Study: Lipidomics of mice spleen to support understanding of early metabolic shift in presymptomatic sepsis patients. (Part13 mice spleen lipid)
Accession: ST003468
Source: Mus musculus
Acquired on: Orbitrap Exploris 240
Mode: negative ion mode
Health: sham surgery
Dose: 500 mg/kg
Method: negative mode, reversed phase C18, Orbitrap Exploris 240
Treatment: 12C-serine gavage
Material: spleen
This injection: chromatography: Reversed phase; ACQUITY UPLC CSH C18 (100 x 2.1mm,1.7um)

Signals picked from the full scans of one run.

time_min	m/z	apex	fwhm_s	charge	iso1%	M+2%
10.95	225.897	3.0e5	17	-	-	-
10.95	997.078	1.1e5	11	-	-	-
10.95	241.946	1.1e5	21	-	-	-
10.96	872.497	2.4e5	11	1	49	14
10.97	223.840	1.2e5	145	-	-	-
10.97	878.514	1.1e5	11	1	56	-
10.98	856.606	6.8e5	13	1	55	12
10.98	210.950	6.6e5	146	-	-	-
10.98	953.122	2.0e5	12	1	91	90
10.98	504.135	2.0e5	26	1	31	-
10.98	512.166	1.6e5	21	1	31	-
10.98	204.974	1.3e5	145	-	-	-
10.98	886.518	1.3e5	12	-	-	-
10.98	1132.133	1.0e5	11	1	98	65
10.99	219.845	8.5e5	152	-	-	-
10.99	256.955	5.4e5	148	-	-	-
10.99	493.242	4.2e5	28	1	28	-
10.99	299.002	3.2e5	46	-	-	-
10.99	492.109	2.4e5	25	-	-	-
10.99	948.488	1.5e5	11	1	47	-
11.00	263.889	1.9e5	152	-	-	-
11.00	308.908	1.3e5	103	-	-	-
11.01	215.868	5.2e5	116	-	-	-
11.01	221.025	4.1e5	49	-	-	-
11.01	217.866	3.5e5	109	-	-	-
11.01	502.138	3.1e5	28	-	-	-
11.01	261.892	2.7e5	152	-	-	-
11.01	880.501	2.7e5	11	-	-	-
11.01	494.106	2.2e5	26	1	30	-
11.01	229.874	2.1e5	54	-	-	-
11.01	231.918	2.1e5	113	-	-	-
11.01	271.921	1.4e5	25	-	-	-
11.01	769.558	1.0e5	18	1	32	-
11.02	818.531	4.3e5	12	1	53	16
11.03	1071.167	3.3e5	9	1	89	85
11.03	842.528	2.2e5	11	1	51	-
11.05	904.503	1.7e5	11	1	49	-
11.05	881.505	1.5e5	11	1	36	-
11.06	252.997	1.4e5	47	-	-	-
11.08	221.842	5.7e5	152	-	-	-
11.08	972.490	1.0e5	11	1	44	-
11.09	920.554	1.6e5	16	1	51	-
11.11	859.586	1.4e5	15	-	-	-
11.13	780.564	1.3e5	13	-	-	-
11.13	1088.158	1.0e5	19	-	-	-
11.13	988.540	1.0e5	13	1	54	-
11.14	1025.161	5.7e5	19	1	100	96
11.14	858.581	2.8e5	15	-	-	-
11.14	1139.154	1.8e5	23	1	85	86
11.16	664.309	1.4e5	10	1	35	-
11.20	1198.030	1.4e5	10	1	81	71
11.23	882.622	1.4e5	19	1	57	-
11.26	776.557	6.5e5	29	-	-	-
11.29	777.563	3.0e5	22	-	-	-
11.40	992.043	1.7e5	9	-	-	-
11.40	674.513	1.5e5	11	-	-	-
11.40	949.157	1.3e5	11	1	82	-
11.43	977.152	5.9e5	11	1	81	71
11.43	743.139	5.6e5	11	1	70	59
11.43	978.018	2.3e5	9	1	70	68
11.43	976.019	1.3e5	10	1	95	-
11.44	986.048	7.5e5	11	1	86	-
11.44	996.077	4.6e5	11	1	79	104
11.44	1010.128	1.2e5	11	1	82	95
11.44	1006.105	1.1e5	11	1	85	57
11.45	746.137	1.5e5	10	-	-	-
11.50	816.612	1.5e5	18	1	55	16
11.56	752.559	7.2e5	13	1	49	13
11.56	840.612	3.6e5	14	1	55	15
11.63	242.898	1.2e5	110	-	-	-
11.76	778.575	3.7e5	15	1	46	-
11.77	792.554	5.0e5	12	1	51	-
11.80	207.837	5.8e5	150	-	-	-
11.81	1028.159	2.1e5	20	1	58	-
11.81	836.543	1.2e5	11	1	46	20
11.87	257.819	2.4e5	152	-	-	-
11.90	209.834	2.1e5	110	-	-	-
11.92	880.501	3.1e5	12	1	51	-
11.92	416.074	1.0e5	80	-	-	-
11.93	819.534	2.7e5	13	1	31	9
11.93	948.488	2.1e5	12	1	60	18
11.94	882.622	3.3e5	13	1	60	-
11.94	1016.476	9.8e4	10	-	-	-
11.95	886.518	1.7e5	13	1	55	22
11.95	808.502	1.1e5	11	-	-	-
11.95	1010.459	9.9e4	13	1	49	-
11.96	229.920	3.0e5	113	-	-	-
11.96	352.853	1.1e5	3	-	-	-
11.97	818.531	5.4e5	12	-	-	-
12.02	829.643	2.3e5	14	-	-	-
12.04	803.628	7.7e5	13	1	45	13
12.05	830.646	1.3e5	12	1	29	-
12.05	203.087	1.2e5	25	-	-	-
12.05	968.192	1.2e5	18	1	68	-
12.06	702.544	2.9e5	16	-	-	-
12.07	1083.190	1.3e5	10	-	-	-
12.07	844.547	1.0e5	11	1	66	-
12.07	816.612	1.0e5	16	-	-	-
12.09	1011.200	7.2e5	11	1	87	84
12.09	965.195	2.1e5	13	1	91	88
12.09	1003.170	2.0e5	11	1	70	48
12.09	780.554	1.8e5	11	1	52	-
12.09	893.155	1.7e5	11	-	-	-
12.09	703.547	1.4e5	13	-	-	-
12.09	1093.059	1.4e5	10	-	-	-
12.11	1079.188	4.4e5	11	1	86	78
12.11	1028.188	2.4e5	9	1	98	91
12.11	1127.169	2.1e5	11	1	87	74
12.11	1001.171	1.7e5	11	1	97	-
12.12	895.154	1.3e5	9	1	52	-
12.13	1100.089	3.2e5	8	1	85	107
12.13	352.853	2.3e5	3	-	-	-
12.13	1138.064	1.9e5	11	1	102	75
12.13	1110.120	1.9e5	7	1	79	75
12.13	1092.058	1.8e5	9	-	-	-
12.13	219.892	1.5e5	112	-	-	-
12.13	1136.065	1.4e5	11	1	106	-
12.13	894.156	1.3e5	12	-	-	-
12.13	420.841	1.2e5	3	-	-	-
12.13	241.946	1.2e5	3	-	-	-
12.13	305.936	1.1e5	103	-	-	-
12.13	1091.062	1.1e5	10	-	-	-
12.14	726.544	1.9e5	22	1	46	15
12.14	303.939	1.9e5	130	-	-	-
12.14	221.889	1.4e5	110	-	-	-
12.14	1094.057	1.1e5	9	1	57	38
12.14	936.549	1.0e5	13	-	-	-
12.18	341.049	2.6e5	152	-	-	-
12.18	874.578	1.8e5	12	1	55	-
12.22	1025.162	4.5e5	13	1	97	96
12.49	726.544	3.9e5	13	1	47	-
12.52	857.665	3.9e5	13	1	25	-
12.52	1051.116	1.3e5	11	1	45	-
12.52	986.621	1.0e5	10	1	35	-
12.53	1039.229	3.5e5	11	1	45	-
12.53	923.646	3.1e5	14	1	56	25
12.53	728.556	1.0e5	15	1	26	-
12.54	1096.107	1.3e5	9	1	77	-
12.54	1069.130	1.0e5	13	1	57	-
12.55	752.559	8.4e5	13	1	49	15
12.55	1036.096	6.2e5	13	-	-	-
12.55	985.617	1.8e5	12	-	-	-
12.55	1007.235	1.6e5	10	1	89	93
12.55	845.630	1.2e5	13	-	-	-
12.55	1060.159	1.1e5	10	-	-	-
12.55	1104.142	1.0e5	9	1	91	93
12.57	1025.161	3.4e5	11	1	90	90
12.57	1141.145	1.7e5	12	1	74	59
12.57	1139.153	1.3e5	11	1	108	-
12.57	1094.109	1.1e5	9	1	85	-
12.58	900.593	1.3e5	26	1	56	-
12.59	1037.096	4.3e5	13	1	91	54
12.59	1034.098	3.5e5	13	1	81	-
12.59	829.643	1.6e5	13	-	-	-
12.60	1064.186	6.2e5	3	1	85	70
12.60	352.853	3.0e5	3	-	-	-
12.60	313.968	1.8e5	13	-	-	-
12.60	1160.054	1.6e5	9	1	90	106
12.60	1170.083	1.1e5	4	1	104	85
12.60	361.889	1.1e5	3	-	-	-
12.60	1078.237	1.1e5	6	1	56	-
12.60	420.841	1.1e5	3	-	-	-
12.60	482.811	1.0e5	4	-	-	-
12.61	1052.171	1.0e5	12	-	-	-
12.66	1053.169	1.1e5	16	-	-	-
12.68	778.575	2.3e5	13	1	52	12
12.69	1062.065	1.3e5	11	1	71	-
12.69	1060.065	1.0e5	8	1	75	-
12.74	508.876	1.3e5	126	-	-	-
12.75	1084.168	3.6e5	12	-	-	-
12.75	895.154	1.6e5	16	-	-	-
12.76	1103.087	5.3e5	12	1	76	38
12.76	1092.058	5.1e5	12	1	76	-
12.76	1090.060	3.9e5	11	-	-	-
12.77	1100.089	6.9e5	11	1	93	-
12.77	1095.055	2.1e5	12	1	62	27
12.77	1111.119	1.5e5	13	-	-	-
12.77	1113.122	1.1e5	10	-	-	-
12.78	1029.192	4.4e5	10	1	96	69
12.78	893.155	2.4e5	13	-	-	-
12.78	1024.177	1.3e5	10	-	-	-
12.79	1001.171	7.5e5	11	1	87	107
12.79	255.822	2.3e5	151	-	-	-
12.80	862.557	3.0e5	13	1	49	-
12.80	924.527	1.9e5	13	1	52	20
12.80	930.545	9.8e4	12	1	58	-
12.81	992.515	1.3e5	12	1	55	-
12.83	205.840	5.8e5	34	-	-	-
12.86	570.846	1.4e5	124	-	-	-
12.89	502.859	1.4e5	199	-	-	-
12.93	610.541	3.2e5	13	1	44	-
12.94	352.854	1.9e5	3	-	-	-
12.98	600.513	1.2e5	13	-	-	-
13.00	908.638	1.2e5	17	-	-	-
13.03	299.866	1.2e5	150	-	-	-
13.03	1056.092	1.1e5	7	-	-	-
13.04	1092.058	6.8e5	7	1	85	64
13.04	882.622	1.1e5	14	1	58	-
13.05	1090.060	5.3e5	7	1	88	-
13.05	1110.117	3.6e5	7	1	94	88
